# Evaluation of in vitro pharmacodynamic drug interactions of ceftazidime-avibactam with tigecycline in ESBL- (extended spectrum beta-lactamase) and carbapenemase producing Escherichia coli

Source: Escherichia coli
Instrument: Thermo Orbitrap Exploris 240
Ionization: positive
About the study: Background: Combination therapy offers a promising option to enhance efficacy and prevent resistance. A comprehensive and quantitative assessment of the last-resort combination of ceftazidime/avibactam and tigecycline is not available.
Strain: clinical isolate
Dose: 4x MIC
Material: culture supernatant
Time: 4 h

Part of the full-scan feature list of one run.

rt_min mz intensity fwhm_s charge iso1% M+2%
4.88 634.3071 1.4e6 13 1 29 -
4.88 509.2387 1.1e6 9 1 48 -
4.88 577.3415 7.0e5 12 - - -
4.88 670.3435 6.1e5 10 - - -
4.88 394.2331 5.3e5 8 - - -
4.89 70.0650 6.3e6 12 - - -
4.89 550.3228 6.3e6 14 1 31 -
4.89 256.1654 1.3e6 22 - - -
4.89 263.0833 6.4e5 7 - - -
4.89 352.1631 5.4e5 17 - - -
4.89 489.2548 5.3e5 13 - - -
4.91 632.3365 7.1e5 12 - - -
4.92 288.1915 5.1e6 13 1 13 -
4.92 372.1763 1.3e6 25 - - -
4.94 132.0984 4.7e6 9 - - -
4.94 408.2125 2.9e6 14 1 24 -
4.94 132.1223 2.7e6 7 - - -
4.94 326.1473 2.6e6 10 1 18 -
4.94 291.1337 1.5e6 10 - - -
4.94 310.1734 1.2e6 12 - - -
4.94 612.3052 1.1e6 20 - - -
4.94 648.3103 9.4e5 14 - - -
4.94 371.2651 8.0e5 13 - - -
4.94 599.3258 8.0e5 13 - - -
4.94 64.0446 6.5e5 7 - - -
4.94 608.3642 6.1e5 18 - - -
4.94 186.1123 5.9e5 13 - - -
4.96 257.1739 4.2e6 8 - - -
4.96 197.1283 1.5e6 11 - - -
4.96 171.1127 1.2e6 13 - - -
4.96 132.1418 8.2e5 19 - - -
4.96 373.2554 8.2e5 6 - - -
4.96 636.3591 6.0e5 19 - - -
4.97 92.1101 3.6e6 15 - - -
4.97 503.2705 3.1e6 15 - - -
4.97 228.4189 1.2e6 17 - - -
4.97 143.1177 1.0e6 9 - - -
4.97 563.3545 5.5e5 11 - - -
4.99 336.1914 2.9e6 7 - - -
4.99 334.1757 2.5e6 21 - - -
